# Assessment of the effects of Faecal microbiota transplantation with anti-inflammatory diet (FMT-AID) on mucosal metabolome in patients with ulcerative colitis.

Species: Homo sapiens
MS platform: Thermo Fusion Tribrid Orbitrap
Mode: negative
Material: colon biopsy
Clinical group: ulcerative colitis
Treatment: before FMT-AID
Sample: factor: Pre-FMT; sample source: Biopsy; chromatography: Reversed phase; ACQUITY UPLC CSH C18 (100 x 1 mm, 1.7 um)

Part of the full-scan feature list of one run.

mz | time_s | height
282.1461 | 245 | 2.2e4
104.0207 | 245 | 1.9e4
554.2948 | 245 | 1.8e4
227.9949 | 245 | 1.8e4
105.0192 | 245 | 1.5e4
244.9852 | 245 | 1.2e4
233.9470 | 245 | 1.1e4
160.8926 | 245 | 9.4e3
156.8947 | 245 | 9.3e3
294.1097 | 245 | 8.6e3
497.1140 | 247 | 1.2e5
411.1887 | 247 | 1.1e5
207.0775 | 247 | 9.0e4
275.0652 | 247 | 5.5e4
190.0509 | 247 | 5.2e4
465.1032 | 247 | 4.0e4
266.0897 | 247 | 4.0e4
123.0086 | 247 | 3.6e4
441.0882 | 247 | 3.2e4
492.1223 | 247 | 2.2e4
472.1687 | 247 | 2.0e4
522.1957 | 247 | 2.0e4
433.1708 | 247 | 1.8e4
343.1625 | 247 | 1.8e4
565.1014 | 247 | 1.7e4
527.0938 | 247 | 1.7e4
418.0972 | 247 | 1.6e4
452.1677 | 247 | 1.3e4
88.0039 | 247 | 1.3e4
325.8623 | 247 | 1.3e4
205.9327 | 247 | 1.2e4
202.0722 | 247 | 1.1e4
549.0875 | 247 | 1.1e4
418.9795 | 247 | 8.8e3
419.9881 | 247 | 7.9e3
150.9799 | 247 | 7.8e3
359.8712 | 247 | 7.3e3
248.0777 | 247 | 7.3e3
180.9124 | 247 | 6.0e3
315.0836 | 249 | 7.1e4
475.1320 | 249 | 6.7e4
347.0400 | 249 | 5.1e4
105.0170 | 249 | 3.2e4
332.0738 | 249 | 2.4e4
412.2568 | 249 | 2.2e4
303.0553 | 249 | 1.6e4
308.1618 | 249 | 1.3e4
404.0150 | 249 | 1.3e4
189.0669 | 249 | 1.1e4
241.8921 | 249 | 9.7e3
440.8891 | 249 | 9.3e3
150.0262 | 249 | 8.5e3
248.9188 | 249 | 7.4e3
240.9030 | 249 | 6.8e3
239.9031 | 251 | 9.9e4
257.0780 | 251 | 8.9e4
342.0445 | 251 | 6.1e4
185.0567 | 251 | 5.6e4
320.0735 | 251 | 5.4e4
90.9940 | 251 | 4.9e4
164.9474 | 251 | 4.6e4
293.0548 | 251 | 4.5e4
214.0486 | 251 | 4.1e4
344.0403 | 251 | 4.0e4
299.0321 | 251 | 3.2e4
591.1794 | 251 | 2.9e4
225.8973 | 251 | 2.3e4
188.0564 | 251 | 2.3e4
555.1075 | 251 | 2.3e4
307.8907 | 251 | 1.9e4
89.0149 | 251 | 1.8e4
203.9461 | 251 | 1.7e4
228.9967 | 251 | 1.6e4
212.9975 | 251 | 1.3e4
295.0937 | 251 | 1.3e4
291.8838 | 251 | 1.2e4
137.0355 | 251 | 1.1e4
410.0319 | 251 | 1.1e4
258.9161 | 251 | 9.8e3
472.2528 | 251 | 9.2e3
232.9446 | 251 | 8.7e3
227.8945 | 251 | 8.6e3
328.9039 | 251 | 8.1e3
280.9384 | 251 | 7.8e3
112.9722 | 251 | 7.7e3
277.8769 | 251 | 6.3e3
237.9078 | 251 | 6.2e3
285.9087 | 253 | 1.0e5
465.1742 | 253 | 4.9e4
198.9364 | 253 | 4.4e4
303.9137 | 253 | 4.4e4
255.0446 | 253 | 3.5e4
355.2353 | 253 | 3.5e4
351.1311 | 253 | 3.0e4
275.8799 | 253 | 1.8e4
229.8743 | 253 | 1.5e4
160.9391 | 253 | 1.2e4
400.1840 | 253 | 1.2e4
163.9413 | 253 | 1.0e4
376.0863 | 253 | 9.6e3
143.9333 | 253 | 9.4e3
175.0611 | 253 | 8.3e3
195.9891 | 253 | 7.5e3
310.9312 | 254 | 5.8e4
192.9288 | 254 | 5.6e4
331.1625 | 254 | 5.4e4
335.8911 | 254 | 5.4e4
241.8827 | 254 | 1.9e4
639.3474 | 254 | 1.6e4
197.9024 | 254 | 1.3e4
112.9876 | 254 | 9.4e3
446.9060 | 254 | 9.4e3
212.0012 | 254 | 9.0e3
309.8702 | 254 | 7.8e3
226.9660 | 254 | 7.3e3
254.9913 | 254 | 6.6e3
135.9019 | 254 | 6.6e3
497.1021 | 256 | 7.0e4
433.1231 | 256 | 5.3e4
233.9309 | 256 | 3.4e4
378.9186 | 256 | 2.5e4
371.9011 | 256 | 2.4e4
399.2000 | 256 | 2.3e4
353.8961 | 256 | 2.3e4
408.1527 | 256 | 2.0e4
222.9848 | 256 | 2.0e4
365.8839 | 256 | 1.9e4
372.9015 | 256 | 1.7e4
205.9359 | 256 | 1.6e4
260.9164 | 256 | 1.5e4
328.0454 | 256 | 1.5e4
438.1632 | 256 | 1.5e4
275.9187 | 256 | 1.4e4
289.8855 | 256 | 1.3e4
238.9969 | 256 | 1.3e4
246.9680 | 256 | 1.3e4
162.9337 | 256 | 1.3e4
272.9674 | 256 | 1.2e4
375.8782 | 256 | 1.2e4
101.9407 | 256 | 1.1e4
489.5715 | 256 | 9.9e3
174.0020 | 256 | 9.6e3
228.9603 | 256 | 9.3e3
211.0976 | 256 | 7.9e3
168.9907 | 256 | 7.7e3
177.9569 | 256 | 7.3e3
168.0301 | 256 | 6.5e3
422.0933 | 258 | 2.9e4
508.2027 | 258 | 2.7e4
340.1515 | 258 | 1.5e4
497.5690 | 258 | 1.1e4
472.0416 | 258 | 1.0e4
384.9356 | 258 | 9.0e3
400.1113 | 260 | 8.6e4
279.0988 | 260 | 5.8e4
417.1014 | 260 | 4.2e4
277.0865 | 260 | 4.0e4
633.0871 | 260 | 3.9e4
204.9425 | 260 | 3.4e4
158.9409 | 260 | 1.8e4
495.1847 | 260 | 1.8e4
390.0824 | 260 | 1.7e4
353.1832 | 260 | 1.6e4
365.1832 | 260 | 1.1e4
398.2048 | 260 | 1.1e4
504.0776 | 260 | 1.0e4
465.5601 | 260 | 9.9e3
245.1144 | 261 | 1.2e5
616.0914 | 261 | 1.1e5
351.0560 | 261 | 6.8e4
479.1899 | 261 | 3.4e4
430.0046 | 261 | 2.9e4
249.0494 | 261 | 2.6e4
216.0514 | 261 | 2.5e4
272.1254 | 261 | 2.4e4
355.1624 | 261 | 2.4e4
404.9823 | 261 | 2.2e4
422.9873 | 261 | 2.0e4
471.2211 | 261 | 1.9e4
358.9767 | 261 | 1.8e4
313.9980 | 261 | 1.5e4
336.0953 | 261 | 1.5e4
184.9930 | 261 | 1.2e4
201.1245 | 261 | 1.1e4
187.0612 | 261 | 1.0e4
204.9667 | 261 | 9.3e3
161.0262 | 261 | 9.1e3
73.0293 | 261 | 8.5e3
172.0614 | 261 | 7.5e3
428.0678 | 263 | 1.0e5
593.1469 | 263 | 9.8e4
362.0172 | 263 | 8.9e4
354.9998 | 263 | 8.7e4
300.0467 | 263 | 6.8e4
197.0585 | 263 | 4.6e4
388.0653 | 263 | 4.3e4
312.0025 | 263 | 3.7e4
431.0759 | 263 | 3.7e4
263.9971 | 263 | 3.3e4
310.0022 | 263 | 3.3e4
542.0608 | 263 | 3.0e4
138.9874 | 263 | 2.9e4
360.0716 | 263 | 2.9e4
351.0054 | 263 | 2.2e4
368.0341 | 263 | 2.2e4
402.1996 | 263 | 2.1e4
246.9944 | 263 | 2.0e4
278.0522 | 263 | 1.8e4
318.0101 | 263 | 1.7e4
265.0045 | 263 | 1.6e4
147.0450 | 263 | 1.6e4
357.1781 | 263 | 1.5e4
496.0554 | 263 | 1.5e4
536.2115 | 263 | 1.4e4
115.0206 | 263 | 1.3e4
423.9877 | 263 | 1.1e4
353.0206 | 263 | 9.4e3
260.0236 | 263 | 8.9e3
306.9990 | 263 | 8.7e3
316.1516 | 263 | 8.7e3
137.9911 | 263 | 7.2e3
426.0690 | 265 | 1.1e5
173.0091 | 265 | 6.9e4
213.1245 | 265 | 2.8e4
238.9129 | 265 | 2.7e4
270.1461 | 265 | 2.7e4
158.0458 | 265 | 2.5e4
192.0336 | 265 | 2.1e4
299.0539 | 265 | 2.0e4
627.1225 | 265 | 1.1e4
114.0559 | 265 | 1.1e4
497.9923 | 265 | 8.7e3
609.1081 | 267 | 1.2e5
112.0402 | 267 | 1.0e5
655.1136 | 267 | 8.2e4
65.2362 | 267 | 6.5e4
300.1818 | 267 | 5.1e4
337.0444 | 267 | 4.5e4
296.1003 | 267 | 3.8e4
399.1511 | 267 | 2.7e4
414.1997 | 267 | 2.5e4
671.0781 | 267 | 2.2e4
634.0906 | 267 | 1.0e4
136.8916 | 267 | 9.7e3
159.0298 | 267 | 9.2e3
91.0055 | 269 | 4.1e4
217.1194 | 269 | 2.6e4
460.2415 | 269 | 2.4e4
696.2601 | 269 | 1.6e4
498.1057 | 269 | 1.4e4
289.9434 | 269 | 1.2e4
305.0280 | 269 | 9.7e3
405.0360 | 270 | 1.3e5
422.0261 | 270 | 7.4e4
90.9941 | 270 | 4.7e4
299.0732 | 270 | 2.9e4
418.0135 | 270 | 2.7e4
244.1304 | 270 | 2.2e4
381.1894 | 270 | 1.7e4
410.2049 | 270 | 1.5e4
590.1035 | 270 | 1.2e4
190.8884 | 270 | 9.4e3
519.0841 | 270 | 9.3e3
221.0820 | 270 | 8.9e3
208.9339 | 270 | 8.0e3
310.1775 | 270 | 7.5e3
659.1474 | 272 | 6.8e4
470.2259 | 272 | 4.5e4
366.1309 | 272 | 2.9e4
409.1369 | 272 | 2.5e4
300.1567 | 272 | 2.2e4
248.0236 | 272 | 2.1e4
275.8799 | 272 | 1.9e4
101.9407 | 272 | 1.2e4
319.9761 | 272 | 1.0e4
168.0301 | 272 | 7.5e3
258.0055 | 274 | 5.3e4
302.1182 | 274 | 3.3e4
165.0418 | 274 | 3.1e4
426.1997 | 274 | 3.1e4
274.9958 | 274 | 2.9e4
90.9934 | 274 | 2.9e4
559.2737 | 274 | 2.1e4
261.8511 | 274 | 1.5e4
352.8538 | 274 | 1.3e4
142.9248 | 274 | 1.3e4
147.0661 | 274 | 1.2e4
143.9327 | 274 | 9.2e3
322.0605 | 274 | 9.0e3
91.0071 | 274 | 7.2e3
241.0831 | 276 | 6.0e4
294.0846 | 276 | 5.9e4
304.0788 | 276 | 5.7e4
277.0599 | 276 | 5.3e4
91.0131 | 276 | 4.6e4
231.0446 | 276 | 3.7e4
284.1618 | 276 | 2.4e4
301.1519 | 276 | 2.4e4
352.1152 | 276 | 2.0e4
219.0776 | 276 | 1.6e4
279.0570 | 276 | 1.5e4
369.1781 | 276 | 1.5e4
154.9750 | 276 | 1.5e4
226.9276 | 276 | 1.2e4
167.0349 | 276 | 1.2e4
232.9446 | 276 | 1.0e4
242.1763 | 276 | 9.7e3
237.9304 | 276 | 9.3e3
112.0038 | 276 | 8.0e3
146.0458 | 276 | 7.4e3
285.9087 | 278 | 1.1e5
159.9390 | 278 | 9.0e4
161.9356 | 278 | 4.0e4
186.9295 | 278 | 2.1e4
151.0226 | 278 | 2.0e4
331.1625 | 278 | 1.8e4
316.0399 | 278 | 1.7e4
144.1029 | 278 | 1.6e4
275.9188 | 278 | 1.4e4
188.0928 | 278 | 1.4e4
238.9969 | 278 | 1.4e4
141.0192 | 278 | 1.2e4
197.9024 | 278 | 1.2e4
90.9973 | 278 | 1.0e4
254.9171 | 278 | 9.7e3
277.8769 | 278 | 8.2e3
159.1026 | 278 | 7.9e3
148.9389 | 278 | 7.4e3
173.1183 | 278 | 6.9e3
145.9307 | 279 | 1.1e5
353.1832 | 279 | 8.9e4
114.9339 | 279 | 6.6e4
271.0760 | 279 | 3.3e4
673.0796 | 279 | 1.9e4
414.2725 | 279 | 1.8e4
460.1076 | 279 | 1.1e4
139.0148 | 279 | 8.7e3
262.0392 | 279 | 8.7e3
100.0038 | 279 | 8.4e3
237.9079 | 279 | 8.4e3
326.9038 | 279 | 7.1e3
252.9036 | 279 | 6.8e3
303.9137 | 281 | 4.0e4
299.0634 | 281 | 4.0e4
244.0286 | 281 | 3.8e4
663.1300 | 281 | 3.8e4
257.9138 | 281 | 2.8e4
447.1922 | 281 | 2.3e4
447.2097 | 281 | 1.5e4
212.9975 | 281 | 1.4e4
312.1204 | 281 | 1.4e4
158.0822 | 283 | 9.5e4
201.1245 | 283 | 5.2e4
809.3807 | 283 | 4.1e4
281.0781 | 283 | 3.1e4
320.0519 | 283 | 2.2e4
633.1191 | 283 | 1.6e4
342.1672 | 283 | 1.2e4
116.9309 | 283 | 1.0e4
161.0818 | 283 | 8.5e3
403.8787 | 283 | 6.9e3
314.1724 | 285 | 4.9e4
90.9946 | 285 | 3.0e4
187.1088 | 285 | 2.1e4
359.8712 | 285 | 9.7e3
116.9421 | 285 | 9.2e3
325.9012 | 285 | 6.6e3
267.0737 | 286 | 7.1e4
91.0130 | 286 | 4.9e4
353.1468 | 286 | 4.8e4
558.2532 | 286 | 1.4e4
187.0612 | 286 | 1.3e4
233.9470 | 286 | 1.3e4
264.0127 | 286 | 1.3e4
95.0249 | 286 | 9.2e3
135.9019 | 286 | 7.8e3
239.9031 | 288 | 1.1e5
640.1027 | 288 | 4.3e4
164.9570 | 288 | 3.3e4
440.2153 | 288 | 2.7e4
376.0666 | 288 | 2.4e4
245.0967 | 288 | 2.2e4
423.0019 | 288 | 2.1e4
284.9913 | 288 | 1.8e4
185.0431 | 288 | 1.7e4
231.1351 | 288 | 1.4e4
291.8838 | 288 | 1.3e4
115.0035 | 288 | 7.8e3
379.0505 | 288 | 7.6e3
112.0515 | 288 | 7.1e3
161.0262 | 288 | 6.7e3
335.8911 | 290 | 6.2e4
531.3150 | 290 | 3.4e4
226.9181 | 290 | 2.9e4
353.8962 | 290 | 2.4e4
157.9009 | 290 | 1.7e4
343.1625 | 290 | 1.6e4
221.0933 | 290 | 1.6e4
112.9876 | 290 | 1.0e4
150.9806 | 290 | 8.1e3
